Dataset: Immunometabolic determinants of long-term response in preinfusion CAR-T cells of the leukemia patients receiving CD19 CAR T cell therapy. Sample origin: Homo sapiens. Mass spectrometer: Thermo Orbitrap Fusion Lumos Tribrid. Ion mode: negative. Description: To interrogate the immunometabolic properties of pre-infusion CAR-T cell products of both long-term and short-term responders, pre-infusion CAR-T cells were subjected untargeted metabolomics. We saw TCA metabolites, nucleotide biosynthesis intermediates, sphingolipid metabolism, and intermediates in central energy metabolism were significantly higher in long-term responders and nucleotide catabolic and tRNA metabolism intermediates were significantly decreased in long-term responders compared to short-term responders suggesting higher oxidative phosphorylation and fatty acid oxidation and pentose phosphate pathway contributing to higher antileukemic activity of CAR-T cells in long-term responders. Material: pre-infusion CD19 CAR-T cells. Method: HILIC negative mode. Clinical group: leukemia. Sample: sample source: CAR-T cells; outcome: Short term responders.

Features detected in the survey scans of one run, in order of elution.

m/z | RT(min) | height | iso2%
116.929 | 6.77 | 2.6e5 | -
202.088 | 6.77 | 1.7e5 | -
75.011 | 6.77 | 4.0e4 | -
117.929 | 6.77 | 3.6e4 | -
157.025 | 6.77 | 3.4e4 | -
100.004 | 6.77 | 1.8e5 | -
102.020 | 6.77 | 1.7e5 | -
77.055 | 6.77 | 1.2e5 | -
202.060 | 6.77 | 8.4e4 | -
288.909 | 6.77 | 7.8e4 | -
119.947 | 6.77 | 7.2e4 | -
233.978 | 6.77 | 3.6e4 | -
133.052 | 6.77 | 2.8e4 | -
86.000 | 6.77 | 2.6e4 | -
116.973 | 6.78 | 1.8e5 | -
210.931 | 6.78 | 1.6e5 | -
141.020 | 6.78 | 7.7e4 | -
124.040 | 6.78 | 6.2e4 | -
105.019 | 6.78 | 5.3e4 | -
144.067 | 6.79 | 3.1e4 | -
237.950 | 6.79 | 2.8e4 | -
268.901 | 6.79 | 2.7e4 | -
313.931 | 6.80 | 1.1e5 | -
114.936 | 6.80 | 4.4e4 | -
456.923 | 6.80 | 2.5e4 | -
116.035 | 6.81 | 2.4e5 | -
165.019 | 6.81 | 1.2e5 | -
124.126 | 6.81 | 1.1e5 | -
214.968 | 6.81 | 4.5e4 | -
269.084 | 6.81 | 3.0e4 | -
94.981 | 6.82 | 1.9e5 | -
91.030 | 6.82 | 1.2e5 | -
158.939 | 6.82 | 1.2e5 | -
286.000 | 6.82 | 1.1e5 | -
154.015 | 6.82 | 3.1e4 | -
174.955 | 6.83 | 1.3e5 | -
96.976 | 6.83 | 9.5e4 | -
320.997 | 6.83 | 7.2e4 | -
76.970 | 6.83 | 5.8e4 | -
403.000 | 6.83 | 5.2e4 | -
136.991 | 6.83 | 4.5e4 | -
181.014 | 6.83 | 4.1e4 | -
263.950 | 6.83 | 3.3e4 | -
231.123 | 6.83 | 3.1e4 | -
432.954 | 6.83 | 3.1e4 | -
156.944 | 6.83 | 3.1e4 | -
386.105 | 6.83 | 3.1e4 | -
126.031 | 6.83 | 2.8e4 | -
273.979 | 6.83 | 2.6e4 | -
187.098 | 6.84 | 2.7e5 | -
145.051 | 6.84 | 2.2e5 | -
72.993 | 6.84 | 2.2e5 | -
123.116 | 6.84 | 2.0e5 | -
232.979 | 6.84 | 1.9e5 | -
98.025 | 6.84 | 1.9e5 | -
173.957 | 6.84 | 1.6e5 | -
286.912 | 6.84 | 1.5e5 | -
159.066 | 6.84 | 1.5e5 | -
92.025 | 6.84 | 1.2e5 | -
127.076 | 6.84 | 1.1e5 | -
116.072 | 6.84 | 1.1e5 | -
353.102 | 6.84 | 9.2e4 | -
202.052 | 6.84 | 7.3e4 | -
298.084 | 6.84 | 6.5e4 | -
175.061 | 6.84 | 6.1e4 | -
290.969 | 6.84 | 5.7e4 | -
201.077 | 6.84 | 5.0e4 | -
263.940 | 6.84 | 4.6e4 | -
125.119 | 6.84 | 4.4e4 | -
220.110 | 6.84 | 4.2e4 | -
271.233 | 6.84 | 3.8e4 | -
262.070 | 6.84 | 3.8e4 | -
293.081 | 6.84 | 3.7e4 | -
202.109 | 6.84 | 3.3e4 | -
267.054 | 6.84 | 2.8e4 | -
86.025 | 6.84 | 2.7e4 | -
359.051 | 6.84 | 2.5e4 | -
103.004 | 6.85 | 1.5e5 | -
180.067 | 6.85 | 1.2e5 | -
222.099 | 6.85 | 1.1e5 | -
99.009 | 6.85 | 1.0e5 | -
163.061 | 6.85 | 5.8e4 | -
187.061 | 6.85 | 4.8e4 | -
215.092 | 6.85 | 4.3e4 | -
155.947 | 6.85 | 4.1e4 | -
341.966 | 6.85 | 3.4e4 | -
115.040 | 6.85 | 2.4e5 | -
87.045 | 6.85 | 1.8e5 | -
288.128 | 6.85 | 1.3e5 | -
350.083 | 6.85 | 4.7e4 | -
241.093 | 6.85 | 4.7e4 | -
182.080 | 6.85 | 3.6e4 | -
306.201 | 6.85 | 3.1e4 | -
360.043 | 6.85 | 2.9e4 | -
129.031 | 6.85 | 2.8e4 | -
73.029 | 6.86 | 2.4e5 | -
268.080 | 6.86 | 2.4e5 | -
173.082 | 6.86 | 1.6e5 | -
368.156 | 6.86 | 3.4e4 | -
175.025 | 6.86 | 3.1e4 | -
174.962 | 6.86 | 2.6e4 | -
132.030 | 6.86 | 2.5e4 | -
94.981 | 6.87 | 2.0e5 | -
104.010 | 6.87 | 1.6e5 | -
244.036 | 6.87 | 4.1e4 | -
293.891 | 6.87 | 3.6e4 | -
156.001 | 6.87 | 2.9e4 | -
142.087 | 6.87 | 2.6e4 | -
143.036 | 6.88 | 8.4e4 | -
336.910 | 6.88 | 6.2e4 | -
105.016 | 6.88 | 5.5e4 | -
295.065 | 6.88 | 4.4e4 | -
146.046 | 6.88 | 3.3e4 | -
220.049 | 6.88 | 3.1e4 | -
92.928 | 6.88 | 2.7e4 | -
317.064 | 6.89 | 2.1e5 | -
292.891 | 6.89 | 1.7e5 | -
215.032 | 6.89 | 1.5e5 | -
91.030 | 6.89 | 1.2e5 | -
99.009 | 6.89 | 9.6e4 | -
310.902 | 6.89 | 9.4e4 | -
344.083 | 6.89 | 8.7e4 | -
142.041 | 6.89 | 6.9e4 | -
234.922 | 6.89 | 6.9e4 | -
336.964 | 6.89 | 6.3e4 | -
319.062 | 6.89 | 5.9e4 | -
181.966 | 6.89 | 5.5e4 | -
374.894 | 6.89 | 4.4e4 | -
396.931 | 6.89 | 4.1e4 | -
358.892 | 6.89 | 3.9e4 | -
254.906 | 6.89 | 3.8e4 | -
338.964 | 6.89 | 3.7e4 | -
250.086 | 6.89 | 3.3e4 | -
333.074 | 6.89 | 3.2e4 | -
306.086 | 6.89 | 3.2e4 | -
254.961 | 6.90 | 2.6e5 | -
79.957 | 6.90 | 2.1e5 | -
129.056 | 6.90 | 1.9e5 | -
100.004 | 6.90 | 1.8e5 | -
208.984 | 6.90 | 1.7e5 | -
314.928 | 6.90 | 1.4e5 | -
276.943 | 6.90 | 1.3e5 | -
358.946 | 6.90 | 1.3e5 | -
370.869 | 6.90 | 7.0e4 | -
217.029 | 6.90 | 5.6e4 | -
418.913 | 6.90 | 5.3e4 | -
194.940 | 6.90 | 5.2e4 | -
242.051 | 6.90 | 4.3e4 | -
271.118 | 6.90 | 3.9e4 | -
260.997 | 6.90 | 3.5e4 | -
418.968 | 6.90 | 3.4e4 | -
176.929 | 6.90 | 3.0e4 | -
500.916 | 6.90 | 2.9e4 | -
115.040 | 6.91 | 2.6e5 | -
116.025 | 6.91 | 2.3e5 | -
121.030 | 6.91 | 1.8e5 | -
370.016 | 6.91 | 1.3e5 | -
288.013 | 6.91 | 9.9e4 | -
440.949 | 6.91 | 8.0e4 | -
114.056 | 6.91 | 7.9e4 | -
118.030 | 6.91 | 6.2e4 | -
139.001 | 6.91 | 5.1e4 | -
178.984 | 6.91 | 5.0e4 | -
171.020 | 6.91 | 4.6e4 | -
194.989 | 6.92 | 2.7e5 | -
179.056 | 6.92 | 2.2e5 | -
101.024 | 6.92 | 2.1e5 | -
116.035 | 6.92 | 2.0e5 | -
341.109 | 6.92 | 1.4e5 | -
452.020 | 6.92 | 1.1e5 | -
370.131 | 6.92 | 1.0e5 | -
452.134 | 6.92 | 6.3e4 | -
120.017 | 6.92 | 5.7e4 | -
278.998 | 6.92 | 4.6e4 | -
110.036 | 6.92 | 2.5e4 | -
534.023 | 6.93 | 7.4e4 | -
303.070 | 6.93 | 7.1e4 | -
534.138 | 6.93 | 5.0e4 | -
198.976 | 6.96 | 2.2e5 | -
403.021 | 6.97 | 1.7e5 | -
446.982 | 6.97 | 1.6e5 | -
171.027 | 6.98 | 2.1e5 | -
96.757 | 6.98 | 1.9e5 | -
70.339 | 6.99 | 2.2e5 | -
133.002 | 6.99 | 1.9e5 | -
96.758 | 6.99 | 1.9e5 | -
79.450 | 6.99 | 1.6e5 | -
117.258 | 6.99 | 1.3e5 | -
76.256 | 7.00 | 2.6e5 | -
76.257 | 7.00 | 2.6e5 | -
797.546 | 7.00 | 2.2e5 | -
73.655 | 7.00 | 1.9e5 | -
78.390 | 7.00 | 1.3e5 | -
690.996 | 7.01 | 2.4e5 | -
82.003 | 7.01 | 2.1e5 | -
79.451 | 7.01 | 2.0e5 | -
528.985 | 7.01 | 1.7e5 | -
70.338 | 7.03 | 1.7e5 | -
170.007 | 7.03 | 1.6e5 | -
99.006 | 7.05 | 8.8e4 | -
232.925 | 7.07 | 2.6e5 | -
140.998 | 7.08 | 7.2e4 | -
202.130 | 7.09 | 8.5e4 | -
763.987 | 7.10 | 3.8e4 | -
124.004 | 7.11 | 3.3e4 | -
358.995 | 7.12 | 6.3e4 | -
151.040 | 7.12 | 3.2e4 | -
101.024 | 7.13 | 1.3e5 | -
210.038 | 7.13 | 1.2e5 | -
276.991 | 7.13 | 6.4e4 | -
440.999 | 7.13 | 4.2e4 | -
141.042 | 7.13 | 3.4e4 | -
300.992 | 7.14 | 8.9e4 | -
201.021 | 7.14 | 8.4e4 | -
172.023 | 7.14 | 5.4e4 | -
549.017 | 7.14 | 4.2e4 | -
125.125 | 7.14 | 4.2e4 | -
312.823 | 7.14 | 3.5e4 | -
670.962 | 7.14 | 3.2e4 | -
144.066 | 7.15 | 3.4e4 | -
140.009 | 7.15 | 2.8e4 | -
222.030 | 7.15 | 8.5e4 | -
203.047 | 7.15 | 7.6e4 | -
77.055 | 7.15 | 6.2e4 | -
181.035 | 7.15 | 2.9e4 | -
225.995 | 7.15 | 2.5e4 | -
94.981 | 7.16 | 2.1e5 | -
303.034 | 7.16 | 7.9e4 | -
120.038 | 7.16 | 4.5e4 | -
102.028 | 7.16 | 2.8e4 | -
87.009 | 7.17 | 1.5e5 | -
323.044 | 7.17 | 7.5e4 | -
280.997 | 7.17 | 6.2e4 | -
239.071 | 7.17 | 5.5e4 | -
155.071 | 7.17 | 4.5e4 | -
250.145 | 7.17 | 4.0e4 | -
369.997 | 7.17 | 2.7e4 | -
88.004 | 7.18 | 2.2e5 | -
95.025 | 7.18 | 1.1e5 | -
156.991 | 7.18 | 8.0e4 | -
94.981 | 7.19 | 2.4e5 | -
647.108 | 7.19 | 2.0e5 | -
729.111 | 7.19 | 1.1e5 | -
137.028 | 7.19 | 3.9e4 | -
180.037 | 7.19 | 2.7e4 | -
116.025 | 7.20 | 1.8e5 | -
121.030 | 7.20 | 1.5e5 | -
202.055 | 7.20 | 1.4e5 | -
305.079 | 7.20 | 5.1e4 | -
205.205 | 7.20 | 2.6e4 | -
73.029 | 7.21 | 1.8e5 | -
257.028 | 7.21 | 1.6e5 | -
201.686 | 7.21 | 1.1e5 | -
202.044 | 7.21 | 1.0e5 | -
103.004 | 7.21 | 9.3e4 | -
139.001 | 7.21 | 8.9e4 | -
175.025 | 7.21 | 5.9e4 | -
154.996 | 7.21 | 5.5e4 | -
147.030 | 7.21 | 4.4e4 | -
118.023 | 7.21 | 3.9e4 | -
208.984 | 7.21 | 3.4e4 | -
337.059 | 7.22 | 1.6e5 | -
95.025 | 7.22 | 1.1e5 | -
419.062 | 7.22 | 9.0e4 | -
501.065 | 7.22 | 6.2e4 | -
583.068 | 7.22 | 5.9e4 | -
106.078 | 7.22 | 5.7e4 | -
158.939 | 7.22 | 5.7e4 | -
121.014 | 7.22 | 4.6e4 | -
120.020 | 7.22 | 3.9e4 | -
88.067 | 7.22 | 3.7e4 | -
399.081 | 7.22 | 3.3e4 | -
112.999 | 7.23 | 2.5e5 | -
266.082 | 7.23 | 6.4e4 | -
373.066 | 7.23 | 5.1e4 | -
150.067 | 7.23 | 4.8e4 | -
433.133 | 7.23 | 3.5e4 | -
730.114 | 7.23 | 2.5e4 | -
201.682 | 7.24 | 9.1e4 | -
98.025 | 7.26 | 1.2e5 | -
165.075 | 7.26 | 7.9e4 | -
72.993 | 7.27 | 1.5e5 | -
197.964 | 7.27 | 6.8e4 | -
331.065 | 7.27 | 3.5e4 | -
129.056 | 7.28 | 1.6e5 | -
202.472 | 7.28 | 7.0e4 | -
604.956 | 7.28 | 4.4e4 | -
249.061 | 7.28 | 4.1e4 | -
202.046 | 7.29 | 6.5e4 | -
191.108 | 7.29 | 3.6e4 | -
257.015 | 7.29 | 2.8e4 | -
143.071 | 7.30 | 1.2e5 | -
178.293 | 7.30 | 4.8e4 | -
202.038 | 7.31 | 4.9e4 | -
202.123 | 7.31 | 2.6e4 | -
522.952 | 7.32 | 8.2e4 | -
522.898 | 7.32 | 4.5e4 | -
440.949 | 7.33 | 1.2e5 | -
95.025 | 7.33 | 1.1e5 | -
202.052 | 7.33 | 6.5e4 | -
197.055 | 7.33 | 2.6e4 | -
111.020 | 7.34 | 2.6e5 | -
211.075 | 7.34 | 3.8e4 | -
202.058 | 7.35 | 1.6e5 | -
127.015 | 7.35 | 8.7e4 | -
89.814 | 7.35 | 3.8e4 | -
295.050 | 7.36 | 2.6e5 | 33
88.004 | 7.36 | 2.1e5 | -
73.029 | 7.36 | 1.6e5 | -
98.025 | 7.36 | 1.1e5 | -
235.076 | 7.36 | 1.1e5 | -
402.101 | 7.36 | 7.6e4 | -
259.073 | 7.36 | 6.8e4 | -
377.100 | 7.36 | 6.7e4 | -
333.074 | 7.36 | 6.3e4 | -
743.183 | 7.36 | 3.5e4 | -
317.079 | 7.36 | 3.4e4 | -
519.013 | 7.36 | 3.4e4 | -
79.957 | 7.37 | 1.1e5 | -
579.175 | 7.37 | 8.2e4 | -
335.089 | 7.37 | 6.4e4 | -
115.051 | 7.37 | 6.4e4 | -
135.030 | 7.37 | 6.3e4 | -
661.179 | 7.37 | 5.7e4 | -
178.291 | 7.37 | 5.5e4 | -
475.190 | 7.37 | 5.1e4 | -
489.034 | 7.37 | 4.5e4 | -
411.057 | 7.38 | 1.5e5 | 17
122.976 | 7.38 | 9.9e4 | -
232.975 | 7.38 | 5.5e4 | -
453.104 | 7.38 | 4.0e4 | -
141.011 | 7.39 | 7.8e4 | -
202.032 | 7.39 | 4.0e4 | -
287.052 | 7.39 | 3.8e4 | -
202.055 | 7.40 | 1.8e5 | -
202.049 | 7.40 | 9.9e4 | -
202.476 | 7.40 | 7.1e4 | -
267.065 | 7.40 | 5.5e4 | -
317.064 | 7.40 | 2.9e4 | -
248.973 | 7.41 | 2.5e5 | -
125.043 | 7.41 | 4.2e4 | -
358.946 | 7.44 | 1.9e5 | -
440.895 | 7.44 | 7.0e4 | -
500.916 | 7.44 | 5.9e4 | -
442.949 | 7.44 | 3.7e4 | -
282.958 | 7.44 | 2.7e4 | -
418.967 | 7.45 | 5.9e4 | -
116.025 | 7.47 | 1.9e5 | -
108.013 | 7.47 | 4.9e4 | -
436.869 | 7.47 | 3.5e4 | -
518.871 | 7.47 | 3.0e4 | -
115.040 | 7.48 | 1.9e5 | -
141.012 | 7.48 | 5.7e4 | -
73.029 | 7.48 | 1.9e5 | -
194.940 | 7.48 | 7.2e4 | -
119.947 | 7.48 | 7.0e4 | -
190.015 | 7.48 | 5.0e4 | -
201.682 | 7.48 | 4.3e4 | -
358.892 | 7.49 | 9.6e4 | -
235.020 | 7.49 | 2.5e4 | -
131.035 | 7.50 | 1.2e5 | -
202.045 | 7.50 | 4.9e4 | -
236.953 | 7.51 | 5.0e4 | -
496.890 | 7.51 | 3.4e4 | -
418.913 | 7.52 | 1.2e5 | -
578.839 | 7.52 | 3.5e4 | -
336.964 | 7.53 | 1.1e5 | -
157.971 | 7.53 | 5.1e4 | -
360.946 | 7.53 | 5.0e4 | -
176.929 | 7.56 | 3.4e4 | -
200.987 | 7.56 | 3.2e4 | -
300.979 | 7.56 | 2.6e4 | -
121.030 | 7.57 | 1.5e5 | -
336.910 | 7.57 | 1.9e5 | -
276.943 | 7.57 | 1.8e5 | -
478.934 | 7.57 | 3.9e4 | -
88.004 | 7.58 | 2.0e5 | -
130.051 | 7.59 | 9.1e4 | -
141.022 | 7.59 | 8.5e4 | -
72.993 | 7.61 | 1.9e5 | -
115.040 | 7.61 | 1.8e5 | -
212.054 | 7.61 | 4.3e4 | -
215.017 | 7.62 | 3.3e4 | -
170.043 | 7.62 | 3.2e4 | -
88.040 | 7.63 | 7.1e4 | -
556.856 | 7.63 | 3.0e4 | -
278.997 | 7.64 | 7.6e4 | -
73.029 | 7.65 | 2.2e5 | -
99.009 | 7.66 | 7.5e4 | -
141.023 | 7.66 | 7.7e4 | -
420.967 | 7.66 | 2.7e4 | -
115.040 | 7.69 | 2.0e5 | -
116.025 | 7.69 | 1.8e5 | -
91.030 | 7.69 | 1.2e5 | -
126.031 | 7.69 | 2.5e4 | -
414.887 | 7.73 | 1.0e5 | -
202.091 | 7.74 | 2.7e5 | -
73.029 | 7.74 | 2.5e5 | -
99.009 | 7.74 | 7.1e4 | -
202.473 | 7.74 | 6.7e4 | -
